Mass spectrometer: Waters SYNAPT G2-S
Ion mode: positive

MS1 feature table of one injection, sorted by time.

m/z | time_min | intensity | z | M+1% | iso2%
373.2096 | 2.43 | 1.6e3 | - | - | -
550.1536 | 2.43 | 1.4e3 | - | - | -
631.1405 | 2.43 | 1.2e3 | - | - | -
285.0971 | 2.52 | 4.8e3 | - | - | -
700.0634 | 2.52 | 3.5e3 | - | - | -
849.4422 | 2.52 | 3.3e3 | - | - | -
634.1918 | 2.52 | 3.2e3 | - | - | -
657.0711 | 2.52 | 2.0e3 | - | - | -
122.0711 | 2.52 | 2.0e3 | - | - | -
537.1609 | 2.52 | 1.8e3 | - | - | -
284.1138 | 2.52 | 1.6e3 | - | - | -
365.1828 | 2.52 | 1.5e3 | - | - | -
786.3146 | 2.52 | 1.4e3 | - | - | -
675.0436 | 2.52 | 1.4e3 | - | - | -
114.8934 | 2.52 | 1.3e3 | - | - | -
139.0978 | 2.58 | 2.9e3 | - | - | -
761.1996 | 2.58 | 2.8e3 | - | - | -
395.1653 | 2.58 | 2.1e3 | - | - | -
830.2239 | 2.58 | 2.0e3 | - | - | -
439.1914 | 2.58 | 2.0e3 | - | - | -
814.2002 | 2.58 | 1.9e3 | - | - | -
341.1836 | 2.58 | 1.7e3 | - | - | -
715.1730 | 2.58 | 1.7e3 | - | - | -
333.1575 | 2.58 | 1.5e3 | - | - | -
593.2699 | 2.58 | 1.4e3 | - | - | -
665.1828 | 2.58 | 1.1e3 | - | - | -
428.3696 | 2.64 | 6.5e3 | 1 | 24 | -
848.5472 | 2.64 | 5.5e3 | - | - | -
472.3398 | 2.64 | 4.1e3 | 1 | 29 | -
764.2707 | 2.64 | 2.3e3 | - | - | -
538.1613 | 2.64 | 1.4e3 | - | - | -
163.0388 | 2.64 | 1.2e3 | - | - | -
826.5262 | 2.72 | 2.1e3 | - | - | -
575.2606 | 2.72 | 1.7e3 | - | - | -
811.1356 | 2.72 | 1.7e3 | - | - | -
842.2775 | 2.72 | 1.2e3 | - | - | -
446.3243 | 2.78 | 1.5e3 | - | - | -
788.6035 | 2.78 | 1.5e3 | - | - | -
465.2821 | 2.87 | 6.5e3 | - | - | -
398.3243 | 2.87 | 5.2e3 | - | - | -
579.2347 | 2.87 | 2.2e3 | - | - | -
723.2768 | 2.87 | 1.7e3 | - | - | -
202.1798 | 2.87 | 1.6e3 | - | - | -
324.3248 | 2.87 | 1.4e3 | - | - | -
802.4724 | 2.93 | 2.2e3 | - | - | -
761.4469 | 2.93 | 2.1e3 | - | - | -
495.1621 | 2.93 | 2.0e3 | - | - | -
514.3072 | 2.93 | 1.7e3 | - | - | -
470.3219 | 2.93 | 1.5e3 | - | - | -
261.1296 | 2.93 | 1.2e3 | - | - | -
511.0976 | 3.01 | 6.2e3 | 1 | 31 | -
637.1618 | 3.01 | 5.4e3 | 1 | 28 | -
165.1021 | 3.01 | 5.1e3 | - | - | -
226.1793 | 3.01 | 4.9e3 | - | - | -
549.1494 | 3.01 | 4.5e3 | - | - | -
209.1531 | 3.01 | 4.3e3 | - | - | -
197.1291 | 3.01 | 3.4e3 | - | - | -
495.1230 | 3.01 | 3.3e3 | - | - | -
533.1754 | 3.01 | 3.2e3 | - | - | -
555.1229 | 3.01 | 3.2e3 | - | - | -
349.1822 | 3.01 | 2.5e3 | - | - | -
457.2697 | 3.01 | 2.3e3 | - | - | -
393.2078 | 3.01 | 2.1e3 | - | - | -
169.1332 | 3.01 | 2.1e3 | - | - | -
157.0998 | 3.01 | 2.0e3 | - | - | -
539.1528 | 3.01 | 1.8e3 | - | - | -
599.1499 | 3.01 | 1.6e3 | - | - | -
825.1391 | 3.01 | 1.5e3 | - | - | -
159.1168 | 3.01 | 1.3e3 | - | - | -
726.2220 | 3.01 | 1.2e3 | - | - | -
650.1647 | 3.07 | 6.0e3 | 1 | 31 | 55
289.0323 | 3.07 | 5.5e3 | - | - | -
666.1393 | 3.07 | 5.2e3 | 1 | 28 | 62
209.1318 | 3.07 | 5.2e3 | - | - | -
429.2379 | 3.07 | 4.6e3 | - | - | -
413.2641 | 3.07 | 3.8e3 | - | - | -
518.2312 | 3.07 | 3.6e3 | - | - | -
751.1166 | 3.07 | 3.6e3 | 1 | 33 | 62
521.2699 | 3.07 | 3.5e3 | 1 | 52 | -
841.2702 | 3.07 | 2.6e3 | - | - | -
743.1978 | 3.07 | 2.5e3 | - | - | -
354.1711 | 3.07 | 2.0e3 | - | - | -
767.0895 | 3.07 | 2.0e3 | - | - | -
208.0644 | 3.07 | 1.9e3 | - | - | -
352.1562 | 3.07 | 1.8e3 | - | - | -
169.0984 | 3.07 | 1.8e3 | - | - | -
282.1184 | 3.07 | 1.8e3 | - | - | -
395.2532 | 3.07 | 1.7e3 | - | - | -
648.3864 | 3.07 | 1.7e3 | - | - | -
420.2186 | 3.07 | 1.7e3 | - | - | -
199.1478 | 3.07 | 1.5e3 | - | - | -
165.0697 | 3.07 | 1.3e3 | - | - | -
295.2028 | 3.07 | 1.2e3 | - | - | -
724.0975 | 3.14 | 4.6e3 | - | - | -
693.1570 | 3.14 | 4.5e3 | 1 | 39 | -
726.0954 | 3.14 | 4.4e3 | - | - | -
710.1207 | 3.14 | 2.9e3 | - | - | -
742.0679 | 3.14 | 2.3e3 | - | - | -
229.1558 | 3.14 | 2.2e3 | - | - | -
735.1423 | 3.14 | 2.2e3 | - | - | -
769.0866 | 3.14 | 1.9e3 | - | - | -
728.0929 | 3.14 | 1.6e3 | - | - | -
737.1429 | 3.14 | 1.5e3 | - | - | -
674.2247 | 3.14 | 1.4e3 | - | - | -
213.1628 | 3.14 | 1.4e3 | - | - | -
241.1566 | 3.14 | 1.4e3 | - | - | -
841.1561 | 3.14 | 1.2e3 | - | - | -
530.3016 | 3.22 | 1.7e3 | - | - | -
636.1880 | 3.22 | 1.5e3 | - | - | -
552.3985 | 3.28 | 3.0e3 | - | - | -
572.3680 | 3.28 | 2.1e3 | - | - | -
531.2452 | 3.36 | 3.1e3 | - | - | -
273.0586 | 3.36 | 1.8e3 | - | - | -
548.3640 | 3.43 | 6.1e3 | - | - | -
550.3253 | 3.43 | 5.7e3 | 1 | 34 | -
526.3264 | 3.43 | 5.5e3 | 1 | 27 | -
523.2187 | 3.43 | 4.0e3 | - | - | -
503.2528 | 3.43 | 4.0e3 | - | - | -
550.3833 | 3.43 | 3.8e3 | - | - | -
538.3838 | 3.43 | 3.2e3 | - | - | -
507.2430 | 3.43 | 3.1e3 | - | - | -
363.2150 | 3.43 | 2.2e3 | - | - | -
592.3246 | 3.43 | 2.0e3 | - | - | -
483.2799 | 3.43 | 1.9e3 | - | - | -
502.2478 | 3.43 | 1.5e3 | - | - | -
548.3080 | 3.51 | 5.4e3 | - | - | -
631.1108 | 3.51 | 5.3e3 | - | - | -
677.1844 | 3.51 | 3.7e3 | - | - | -
501.2340 | 3.51 | 3.6e3 | - | - | -
485.2608 | 3.51 | 3.5e3 | - | - | -
586.3197 | 3.51 | 2.0e3 | - | - | -
783.1433 | 3.51 | 1.9e3 | - | - | -
532.3330 | 3.51 | 1.7e3 | - | - | -
576.3357 | 3.51 | 1.3e3 | - | - | -
653.1708 | 3.51 | 1.3e3 | - | - | -
230.0952 | 3.51 | 1.3e3 | - | - | -
662.2165 | 3.51 | 1.2e3 | - | - | -
538.1605 | 3.51 | 1.2e3 | - | - | -
679.2427 | 3.51 | 1.1e3 | - | - | -
499.2200 | 3.57 | 6.1e3 | 1 | 34 | -
440.3348 | 3.57 | 3.2e3 | - | - | -
119.0352 | 3.57 | 3.0e3 | - | - | -
508.3371 | 3.57 | 3.0e3 | - | - | -
619.2676 | 3.57 | 2.9e3 | - | - | -
496.3710 | 3.57 | 2.7e3 | - | - | -
450.2642 | 3.57 | 2.7e3 | - | - | -
592.2530 | 3.57 | 2.5e3 | - | - | -
125.0001 | 3.57 | 2.5e3 | - | - | -
616.3434 | 3.57 | 1.7e3 | - | - | -
496.3022 | 3.57 | 1.7e3 | - | - | -
525.2095 | 3.57 | 1.6e3 | - | - | -
592.1514 | 3.57 | 1.0e3 | - | - | -
483.2455 | 3.63 | 5.3e3 | 1 | 47 | -
497.3021 | 3.63 | 4.1e3 | - | - | -
508.3724 | 3.63 | 3.1e3 | - | - | -
668.1382 | 3.63 | 2.4e3 | - | - | -
476.3099 | 3.63 | 2.1e3 | - | - | -
321.0584 | 3.63 | 2.1e3 | - | - | -
753.1133 | 3.63 | 1.8e3 | - | - | -
515.3103 | 3.63 | 1.8e3 | - | - | -
478.2592 | 3.71 | 6.8e3 | 1 | 30 | -
590.1919 | 3.71 | 4.7e3 | - | - | -
416.3349 | 3.71 | 4.2e3 | - | - | -
574.2178 | 3.71 | 3.8e3 | - | - | -
335.2355 | 3.71 | 1.6e3 | - | - | -
576.2743 | 3.71 | 1.4e3 | - | - | -
564.3067 | 3.78 | 6.0e3 | 1 | 50 | -
516.3022 | 3.78 | 5.0e3 | 1 | 31 | -
482.3582 | 3.78 | 4.6e3 | 1 | 24 | -
414.3191 | 3.78 | 3.0e3 | - | - | -
332.2417 | 3.78 | 2.1e3 | - | - | -
612.3014 | 3.78 | 1.8e3 | - | - | -
602.2637 | 3.86 | 4.8e3 | 1 | 31 | -
468.3066 | 3.86 | 3.1e3 | - | - | -
784.5876 | 3.86 | 2.1e3 | - | - | -
197.1284 | 3.86 | 1.6e3 | - | - | -
194.0524 | 3.86 | 1.0e3 | - | - | -
195.1126 | 3.92 | 6.9e3 | - | - | -
602.2018 | 3.92 | 1.9e3 | - | - | -
245.1490 | 3.92 | 1.9e3 | - | - | -
506.2607 | 3.92 | 1.7e3 | - | - | -
564.2456 | 4.00 | 6.0e3 | 1 | 38 | -
484.2793 | 4.00 | 4.1e3 | - | - | -
627.5305 | 4.00 | 4.1e3 | - | - | -
213.1229 | 4.00 | 3.6e3 | - | - | -
771.1787 | 4.00 | 3.1e3 | - | - | -
578.2003 | 4.00 | 3.1e3 | - | - | -
562.2268 | 4.00 | 2.2e3 | - | - | -
548.2706 | 4.00 | 2.2e3 | - | - | -
558.2475 | 4.00 | 1.8e3 | - | - | -
139.9149 | 4.00 | 1.5e3 | - | - | -
586.2276 | 4.00 | 1.5e3 | - | - | -
524.2716 | 4.07 | 4.8e3 | 1 | 31 | -
743.2282 | 4.07 | 3.7e3 | - | - | -
464.3108 | 4.07 | 3.5e3 | - | - | -
521.2764 | 4.07 | 3.3e3 | - | - | -
462.2967 | 4.07 | 2.6e3 | - | - | -
558.2341 | 4.07 | 2.3e3 | - | - | -
508.2783 | 4.07 | 2.2e3 | - | - | -
632.2362 | 4.07 | 2.0e3 | - | - | -
458.4699 | 4.07 | 1.6e3 | - | - | -
571.2800 | 4.07 | 1.6e3 | - | - | -
625.5150 | 4.07 | 1.5e3 | - | - | -
518.2616 | 4.13 | 5.7e3 | 1 | 31 | -
841.2776 | 4.13 | 4.9e3 | 1 | 57 | -
504.3042 | 4.13 | 4.7e3 | 1 | 27 | -
773.2149 | 4.13 | 3.8e3 | - | - | -
542.2573 | 4.13 | 3.4e3 | - | - | -
485.0817 | 4.13 | 3.3e3 | - | - | -
846.5304 | 4.13 | 2.9e3 | - | - | -
563.2226 | 4.13 | 2.9e3 | - | - | -
546.2934 | 4.13 | 2.8e3 | - | - | -
288.2163 | 4.13 | 2.8e3 | - | - | -
703.1407 | 4.13 | 2.8e3 | - | - | -
657.0701 | 4.13 | 2.8e3 | - | - | -
760.5827 | 4.13 | 2.4e3 | - | - | -
822.5305 | 4.13 | 2.4e3 | - | - | -
685.2241 | 4.13 | 2.3e3 | - | - | -
675.0438 | 4.13 | 2.1e3 | - | - | -
794.5047 | 4.13 | 1.9e3 | - | - | -
114.0665 | 4.13 | 1.9e3 | - | - | -
220.1329 | 4.13 | 1.8e3 | - | - | -
825.1367 | 4.13 | 1.8e3 | - | - | -
477.2203 | 4.13 | 1.7e3 | - | - | -
803.2253 | 4.13 | 1.7e3 | - | - | -
642.2019 | 4.13 | 1.6e3 | - | - | -
650.2442 | 4.13 | 1.5e3 | - | - | -
726.2203 | 4.13 | 1.4e3 | - | - | -
310.2002 | 4.13 | 1.1e3 | - | - | -
113.0347 | 4.21 | 6.2e3 | - | - | -
763.2680 | 4.21 | 5.6e3 | 1 | 45 | -
708.1250 | 4.21 | 5.1e3 | 1 | 38 | -
567.1587 | 4.21 | 5.0e3 | - | - | -
661.1481 | 4.21 | 4.9e3 | 1 | 33 | -
643.1382 | 4.21 | 4.9e3 | 1 | 42 | -
547.2188 | 4.21 | 4.5e3 | - | - | -
633.1036 | 4.21 | 4.2e3 | 1 | 37 | -
478.2902 | 4.21 | 3.8e3 | - | - | -
289.0387 | 4.21 | 3.5e3 | - | - | -
500.2752 | 4.21 | 3.2e3 | - | - | -
514.2285 | 4.21 | 3.1e3 | - | - | -
563.2137 | 4.21 | 3.0e3 | - | - | -
516.2459 | 4.21 | 2.9e3 | - | - | -
551.1855 | 4.21 | 2.8e3 | - | - | -
721.1487 | 4.21 | 2.7e3 | - | - | -
691.1387 | 4.21 | 2.3e3 | - | - | -
785.2169 | 4.21 | 2.2e3 | - | - | -
538.2317 | 4.21 | 2.2e3 | - | - | -
711.1797 | 4.21 | 2.1e3 | - | - | -
537.1633 | 4.21 | 1.8e3 | - | - | -
512.1016 | 4.21 | 1.7e3 | - | - | -
267.0578 | 4.21 | 1.4e3 | - | - | -
361.3643 | 4.21 | 1.4e3 | - | - | -
341.0161 | 4.21 | 1.2e3 | - | - | -
823.2659 | 4.27 | 6.6e3 | 1 | 50 | -
436.2801 | 4.27 | 6.5e3 | - | - | -
305.0134 | 4.27 | 6.3e3 | - | - | -
320.9874 | 4.27 | 5.7e3 | - | - | -
476.2727 | 4.27 | 5.5e3 | - | - | -
487.2768 | 4.27 | 4.6e3 | - | - | -
673.0447 | 4.27 | 4.1e3 | - | - | -
585.3089 | 4.27 | 3.9e3 | - | - | -
530.2014 | 4.27 | 3.7e3 | - | - | -
507.2458 | 4.27 | 3.5e3 | - | - | -
755.1216 | 4.27 | 2.4e3 | - | - | -
547.1820 | 4.27 | 2.2e3 | - | - | -
692.1460 | 4.27 | 2.2e3 | - | - | -
529.1080 | 4.27 | 2.0e3 | - | - | -
343.0439 | 4.27 | 1.8e3 | - | - | -
580.1401 | 4.27 | 1.6e3 | - | - | -
103.9539 | 4.27 | 1.5e3 | - | - | -
538.3841 | 4.27 | 1.5e3 | - | - | -
747.1653 | 4.27 | 1.4e3 | - | - | -
694.1483 | 4.27 | 1.3e3 | - | - | -
571.3560 | 4.27 | 1.2e3 | - | - | -
125.0708 | 4.36 | 4.3e3 | - | - | -
632.1112 | 4.36 | 3.0e3 | - | - | -
166.0721 | 4.36 | 1.9e3 | - | - | -
503.3318 | 4.36 | 1.8e3 | - | - | -
823.1780 | 4.36 | 1.6e3 | - | - | -
762.2175 | 4.36 | 1.6e3 | - | - | -
443.3534 | 4.36 | 1.3e3 | - | - | -
254.1168 | 4.42 | 3.1e3 | - | - | -
572.3692 | 4.42 | 1.8e3 | - | - | -
550.6250 | 4.42 | 1.7e3 | - | - | -
753.1197 | 4.42 | 1.5e3 | - | - | -
302.1946 | 4.50 | 6.4e3 | - | - | -
552.2753 | 4.50 | 5.2e3 | - | - | -
761.1984 | 4.50 | 2.4e3 | - | - | -
735.1477 | 4.50 | 2.3e3 | - | - | -
116.1072 | 4.50 | 1.3e3 | - | - | -
586.2654 | 4.50 | 1.2e3 | - | - | -
120.0192 | 4.56 | 5.8e3 | - | - | -
502.2567 | 4.56 | 3.5e3 | - | - | -
181.0095 | 4.56 | 2.6e3 | - | - | -
137.3190 | 4.56 | 2.1e3 | - | - | -
360.2729 | 4.56 | 2.1e3 | - | - | -
584.2887 | 4.56 | 1.8e3 | - | - | -
517.3014 | 4.56 | 1.5e3 | - | - | -
558.2533 | 4.56 | 1.4e3 | - | - | -
485.2525 | 4.56 | 1.2e3 | - | - | -
179.0850 | 4.56 | 1.1e3 | - | - | -
209.1318 | 4.62 | 6.2e3 | - | - | -
169.0984 | 4.62 | 1.9e3 | - | - | -
199.1473 | 4.62 | 1.8e3 | - | - | -
183.1158 | 4.62 | 1.8e3 | - | - | -
137.1941 | 4.62 | 1.8e3 | - | - | -
352.1547 | 4.62 | 1.7e3 | - | - | -
541.2564 | 4.62 | 1.7e3 | - | - | -
141.0697 | 4.62 | 1.6e3 | - | - | -
137.1095 | 4.62 | 1.6e3 | - | - | -
128.0620 | 4.62 | 1.5e3 | - | - | -
293.2244 | 4.62 | 1.5e3 | - | - | -
211.1468 | 4.62 | 1.4e3 | - | - | -
157.1006 | 4.62 | 1.3e3 | - | - | -
636.1895 | 4.62 | 1.3e3 | - | - | -
295.2052 | 4.62 | 1.3e3 | - | - | -
159.1168 | 4.62 | 1.2e3 | - | - | -
227.1798 | 4.62 | 1.2e3 | - | - | -
223.1473 | 4.62 | 1.0e3 | - | - | -
547.1851 | 4.70 | 4.9e3 | 1 | 33 | -
212.9571 | 4.70 | 4.0e3 | - | - | -
540.2808 | 4.70 | 3.7e3 | - | - | -
820.5245 | 4.70 | 1.9e3 | - | - | -
508.2791 | 4.70 | 1.6e3 | - | - | -
213.1635 | 4.70 | 1.3e3 | - | - | -
185.1319 | 4.70 | 1.0e3 | - | - | -
531.2090 | 4.77 | 2.4e3 | 1 | 39 | -
381.2496 | 4.77 | 2.3e3 | - | - | -
196.9825 | 4.77 | 1.8e3 | - | - | -
137.2980 | 4.77 | 1.4e3 | - | - | -
309.0466 | 4.85 | 3.6e3 | - | - | -
293.0730 | 4.85 | 3.1e3 | - | - | -
834.2268 | 4.85 | 2.2e3 | - | - | -
450.2639 | 4.85 | 2.0e3 | - | - | -
602.2565 | 4.85 | 1.7e3 | - | - | -
122.0238 | 4.85 | 1.5e3 | - | - | -
743.1989 | 4.85 | 1.3e3 | - | - | -
366.1722 | 4.85 | 1.3e3 | - | - | -
165.0691 | 4.91 | 1.5e3 | - | - | -
529.1077 | 4.91 | 1.0e3 | - | - | -
213.1228 | 4.99 | 4.1e3 | - | - | -
660.2586 | 4.99 | 1.3e3 | - | - | -
305.1557 | 4.99 | 1.1e3 | - | - | -
657.0721 | 4.99 | 9.3e2 | - | - | -
234.0678 | 5.05 | 2.2e3 | - | - | -
280.0957 | 5.05 | 1.8e3 | - | - | -
169.1333 | 5.05 | 1.7e3 | - | - | -
285.3334 | 5.05 | 1.7e3 | - | - | -
514.5321 | 5.05 | 1.5e3 | - | - | -
701.4030 | 5.05 | 1.3e3 | - | - | -
301.2841 | 5.05 | 1.2e3 | - | - | -
451.1342 | 5.05 | 8.8e2 | - | - | -
661.2665 | 5.11 | 1.8e3 | - | - | -
112.8958 | 5.11 | 1.7e3 | - | - | -
326.3770 | 5.11 | 1.2e3 | - | - | -
324.3246 | 5.20 | 2.0e3 | - | - | -
722.5059 | 5.20 | 1.3e3 | - | - | -
486.3124 | 5.20 | 1.3e3 | - | - | -
356.0685 | 5.20 | 1.1e3 | - | - | -
165.1021 | 5.26 | 5.6e3 | - | - | -
195.1125 | 5.26 | 4.3e3 | - | - | -
152.0570 | 5.26 | 3.6e3 | - | - | -
563.2607 | 5.26 | 2.3e3 | - | - | -
530.3003 | 5.26 | 2.1e3 | - | - | -
415.0994 | 5.34 | 5.4e3 | - | - | -
578.2844 | 5.34 | 2.5e3 | - | - | -
330.2256 | 5.34 | 2.2e3 | - | - | -
804.5468 | 5.34 | 2.2e3 | - | - | -
353.2459 | 5.34 | 2.1e3 | - | - | -
825.2909 | 5.34 | 1.3e3 | - | - | -
550.3221 | 5.34 | 1.2e3 | - | - | -
763.2132 | 5.34 | 1.0e3 | - | - | -
517.2126 | 5.40 | 5.2e3 | 1 | 22 | -
717.2506 | 5.40 | 2.9e3 | - | - | -
799.3334 | 5.40 | 2.9e3 | - | - | -
784.1890 | 5.40 | 1.6e3 | - | - | -
708.2580 | 5.40 | 1.3e3 | - | - | -
643.1387 | 5.48 | 6.9e3 | 1 | 31 | -
743.2250 | 5.48 | 6.7e3 | 1 | 43 | -
467.1677 | 5.48 | 6.5e3 | - | - | -
767.3005 | 5.48 | 6.4e3 | - | - | -
533.1046 | 5.48 | 6.4e3 | - | - | -
319.1522 | 5.48 | 5.6e3 | - | - | -
525.2081 | 5.48 | 5.6e3 | 1 | 34 | -
725.2159 | 5.48 | 5.3e3 | - | - | -
567.1591 | 5.48 | 5.2e3 | - | - | -
841.2778 | 5.48 | 5.2e3 | 1 | 55 | -
469.1079 | 5.48 | 5.1e3 | - | - | -
723.2753 | 5.48 | 5.0e3 | - | - | -
551.1856 | 5.48 | 4.7e3 | - | - | -
665.1826 | 5.48 | 4.6e3 | 1 | 40 | -
713.2168 | 5.48 | 4.3e3 | - | - | -
593.2708 | 5.48 | 4.2e3 | - | - | -
485.0820 | 5.48 | 4.0e3 | - | - | -
163.0390 | 5.48 | 4.0e3 | - | - | -
835.1799 | 5.48 | 3.8e3 | 1 | 41 | -
631.1380 | 5.48 | 3.8e3 | - | - | -
109.1015 | 5.48 | 3.7e3 | - | - | -
832.5773 | 5.48 | 3.6e3 | 1 | 65 | -
